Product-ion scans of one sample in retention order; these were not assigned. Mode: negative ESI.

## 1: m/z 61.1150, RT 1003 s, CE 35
strong	60.992

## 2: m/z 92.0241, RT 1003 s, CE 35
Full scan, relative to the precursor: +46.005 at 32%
strong	65.013, 92.024
medium	50.002

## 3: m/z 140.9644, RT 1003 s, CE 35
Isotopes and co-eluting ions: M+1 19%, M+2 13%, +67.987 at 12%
strong	74.993
medium	63.961
weak	99.055, 140.965

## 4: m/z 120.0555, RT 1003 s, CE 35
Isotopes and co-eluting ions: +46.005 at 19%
strong	120.056
weak	65.013, 78.912, 79.029, 94.992, 105.032

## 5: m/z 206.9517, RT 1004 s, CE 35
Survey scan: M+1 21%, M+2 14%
strong	206.952
medium	132.983
weak	74.993

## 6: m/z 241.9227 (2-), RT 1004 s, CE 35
strong	74.993, 215.944, 228.933, 229.434, 241.923
medium	202.953, 221.324, 221.335, 228.944, 250.939

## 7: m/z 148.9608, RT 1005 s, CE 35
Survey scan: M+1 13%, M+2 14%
strong	74.993, 148.961
weak	75.993, 90.970, 106.040

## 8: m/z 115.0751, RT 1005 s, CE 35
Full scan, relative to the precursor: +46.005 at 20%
strong	74.993, 115.075
medium	59.013, 71.049, 73.039, 97.930
weak	53.928, 61.040, 61.052, 65.013

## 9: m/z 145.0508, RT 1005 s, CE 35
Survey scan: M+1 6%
strong	118.040, 145.051
medium	64.018, 65.013, 77.013, 100.925
weak	66.067, 66.085, 80.886, 139.910

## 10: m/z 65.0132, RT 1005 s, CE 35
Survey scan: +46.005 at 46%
strong	65.013
weak	64.005, 64.969

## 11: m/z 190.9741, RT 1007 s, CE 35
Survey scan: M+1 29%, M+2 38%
strong	190.974
weak	90.970, 132.983, 150.958, 164.939, 172.964

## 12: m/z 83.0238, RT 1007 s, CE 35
strong	83.024
weak	65.013

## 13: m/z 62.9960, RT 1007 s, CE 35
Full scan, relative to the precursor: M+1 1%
strong	62.996

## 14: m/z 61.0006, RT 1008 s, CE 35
strong	60.992

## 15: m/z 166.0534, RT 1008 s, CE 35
strong	79.956, 166.054
medium	124.050
weak	74.993, 80.964, 81.045, 82.040, 97.040, 122.032, 139.050

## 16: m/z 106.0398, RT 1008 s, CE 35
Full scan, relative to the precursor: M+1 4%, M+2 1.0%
strong	106.040
medium	64.018, 65.013
weak	67.099, 79.029

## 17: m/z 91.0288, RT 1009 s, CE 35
strong	74.990, 91.029
medium	50.002
weak	59.966, 64.018, 66.962, 81.953

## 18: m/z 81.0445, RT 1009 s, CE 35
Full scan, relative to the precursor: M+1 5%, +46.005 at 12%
strong	81.045
medium	65.013
weak	62.034, 64.018

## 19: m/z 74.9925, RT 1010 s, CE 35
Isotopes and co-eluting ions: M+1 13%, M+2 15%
strong	74.993

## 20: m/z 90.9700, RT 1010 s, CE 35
strong	90.970
medium	50.002, 74.990
weak	56.929, 59.966, 64.954, 69.965, 80.111, 87.923

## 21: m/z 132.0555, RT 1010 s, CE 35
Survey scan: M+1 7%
strong	67.029, 74.993, 91.029, 105.045, 132.056
medium	64.018, 65.013, 81.045
weak	50.002, 93.000

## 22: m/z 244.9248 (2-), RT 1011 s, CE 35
strong	74.993, 209.947, 227.951, 231.935, 240.940, 241.441, 253.930, 275.926
medium	209.447, 254.430

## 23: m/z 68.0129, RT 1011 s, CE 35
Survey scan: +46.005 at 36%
strong	50.002, 68.013
weak	65.997

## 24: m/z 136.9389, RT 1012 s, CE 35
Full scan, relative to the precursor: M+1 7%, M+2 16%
strong	136.939
medium	78.958
weak	61.898, 65.997, 67.029, 93.033, 103.943, 110.035

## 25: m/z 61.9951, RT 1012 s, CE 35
strong	61.987, 61.995
weak	60.992

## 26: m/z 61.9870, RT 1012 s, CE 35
strong	61.987, 61.995
weak	60.992

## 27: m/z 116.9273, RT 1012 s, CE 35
strong	116.927
medium	99.925
weak	73.028, 90.009

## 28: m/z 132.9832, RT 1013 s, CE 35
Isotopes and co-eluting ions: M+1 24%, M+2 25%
strong	132.983
medium	74.993
weak	65.013, 91.029, 93.000, 106.040

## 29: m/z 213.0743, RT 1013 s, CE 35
strong	213.078
medium	63.961, 64.969, 147.100, 149.115
weak	92.049, 93.053, 136.043, 141.001, 142.004

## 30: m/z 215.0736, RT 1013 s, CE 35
strong	215.074
medium	65.957, 66.965, 144.008, 147.100, 148.961, 149.115
weak	93.053, 142.996, 144.000

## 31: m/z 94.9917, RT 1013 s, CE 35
strong	76.969
medium	94.992

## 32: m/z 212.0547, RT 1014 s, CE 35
strong	63.961, 64.969, 92.049, 141.000, 146.096, 148.112
medium	136.043, 156.012
weak	93.033, 134.027

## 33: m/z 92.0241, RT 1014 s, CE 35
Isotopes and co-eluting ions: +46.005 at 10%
strong	65.013, 92.024
medium	50.002

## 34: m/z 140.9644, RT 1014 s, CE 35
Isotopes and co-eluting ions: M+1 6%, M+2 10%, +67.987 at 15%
strong	74.993
weak	63.961

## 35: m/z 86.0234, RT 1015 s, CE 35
strong	86.023
medium	61.649, 66.325, 69.196, 69.216, 75.565

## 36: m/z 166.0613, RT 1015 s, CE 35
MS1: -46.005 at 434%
strong	79.956
medium	74.993, 80.964, 97.040, 122.032, 124.050
weak	65.013, 81.045, 82.040, 125.035

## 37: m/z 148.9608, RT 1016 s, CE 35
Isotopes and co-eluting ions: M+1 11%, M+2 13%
strong	74.993, 148.961
weak	75.993, 106.040, 122.035

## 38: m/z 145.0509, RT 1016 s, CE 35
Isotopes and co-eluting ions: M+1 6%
strong	118.040, 145.051
medium	65.013, 77.013, 100.925
weak	69.029

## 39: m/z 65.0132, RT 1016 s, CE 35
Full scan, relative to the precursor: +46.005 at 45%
strong	65.013
weak	64.005, 64.969

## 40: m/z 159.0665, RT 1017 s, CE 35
strong	65.013, 74.993, 78.918, 106.040, 118.040, 132.056, 159.067
medium	76.990, 119.048, 135.982

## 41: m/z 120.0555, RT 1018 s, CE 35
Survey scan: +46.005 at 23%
strong	120.056
weak	61.987, 65.013, 65.998, 79.029, 82.876, 92.024, 93.008, 94.992, 105.032

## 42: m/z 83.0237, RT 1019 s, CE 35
strong	83.024
weak	65.013, 65.997, 68.000

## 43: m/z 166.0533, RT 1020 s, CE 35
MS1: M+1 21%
strong	79.956, 166.053
medium	124.051
weak	65.013, 74.993, 80.964, 82.040, 97.039, 125.035, 139.051

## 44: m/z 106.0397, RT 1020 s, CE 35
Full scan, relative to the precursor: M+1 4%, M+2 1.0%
strong	106.040
medium	64.018, 65.013
weak	53.994, 59.995, 67.059, 79.029

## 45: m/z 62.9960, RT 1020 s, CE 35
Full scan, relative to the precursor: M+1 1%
strong	62.996
weak	60.992

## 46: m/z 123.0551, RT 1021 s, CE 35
strong	81.045, 82.029, 123.055
medium	58.029, 60.992, 64.018, 65.013, 79.084, 82.040, 95.013

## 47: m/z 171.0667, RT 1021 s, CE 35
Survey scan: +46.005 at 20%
strong	65.013, 144.056, 171.067
medium	78.958, 81.045, 89.013, 105.045, 106.040, 129.045, 130.040

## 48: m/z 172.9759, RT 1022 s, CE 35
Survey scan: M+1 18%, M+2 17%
strong	74.993, 132.983, 172.976
medium	90.970, 132.056, 146.035, 154.947, 154.959
weak	65.013, 133.984

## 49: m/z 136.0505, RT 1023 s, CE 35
strong	67.029, 78.958, 96.032, 106.040, 109.040, 118.040, 136.050
medium	94.040, 95.024, 133.984

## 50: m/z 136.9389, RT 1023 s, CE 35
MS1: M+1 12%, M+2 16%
strong	136.939
medium	78.958
weak	67.029, 73.057, 81.045, 81.870, 93.033, 95.024, 124.869

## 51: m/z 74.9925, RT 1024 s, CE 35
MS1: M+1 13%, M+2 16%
strong	74.993

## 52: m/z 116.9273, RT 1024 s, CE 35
strong	116.927
medium	99.925
weak	59.013, 73.028, 90.008

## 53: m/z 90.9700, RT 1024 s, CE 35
strong	90.970
medium	50.002, 74.990
weak	59.027, 59.966, 64.018, 65.013

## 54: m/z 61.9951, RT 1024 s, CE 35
strong	61.987, 61.995
weak	60.992

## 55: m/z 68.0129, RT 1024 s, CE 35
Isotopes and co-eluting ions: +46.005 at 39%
strong	50.002, 68.013
weak	65.997

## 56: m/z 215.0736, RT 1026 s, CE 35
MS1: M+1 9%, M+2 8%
strong	215.074
medium	65.957, 66.965, 144.000, 144.008, 147.100, 148.961, 149.116
weak	93.053, 142.996

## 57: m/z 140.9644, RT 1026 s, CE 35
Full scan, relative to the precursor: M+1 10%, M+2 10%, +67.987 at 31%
strong	74.993
weak	63.961

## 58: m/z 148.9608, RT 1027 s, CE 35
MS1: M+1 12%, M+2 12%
strong	74.993, 148.961
weak	75.993, 90.970, 106.040

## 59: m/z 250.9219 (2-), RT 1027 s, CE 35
strong	215.937, 216.438, 219.097, 224.942, 225.443, 237.932, 250.923, 268.965, 276.942
medium	268.908

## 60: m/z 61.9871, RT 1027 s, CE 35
strong	61.987, 61.995
weak	60.992

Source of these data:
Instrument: Q Exactive
Preparation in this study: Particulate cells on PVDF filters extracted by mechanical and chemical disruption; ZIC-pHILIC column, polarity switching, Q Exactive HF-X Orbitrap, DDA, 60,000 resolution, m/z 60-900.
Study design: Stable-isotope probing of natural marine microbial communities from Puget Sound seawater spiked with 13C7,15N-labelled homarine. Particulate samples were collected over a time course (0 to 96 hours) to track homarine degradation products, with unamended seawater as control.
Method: HILIC negative mode DDA
Run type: pooled QC
This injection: chromatography: HILIC; SeQuant ZIC- pHILIC (150 x 2.1mm,5um)
Study: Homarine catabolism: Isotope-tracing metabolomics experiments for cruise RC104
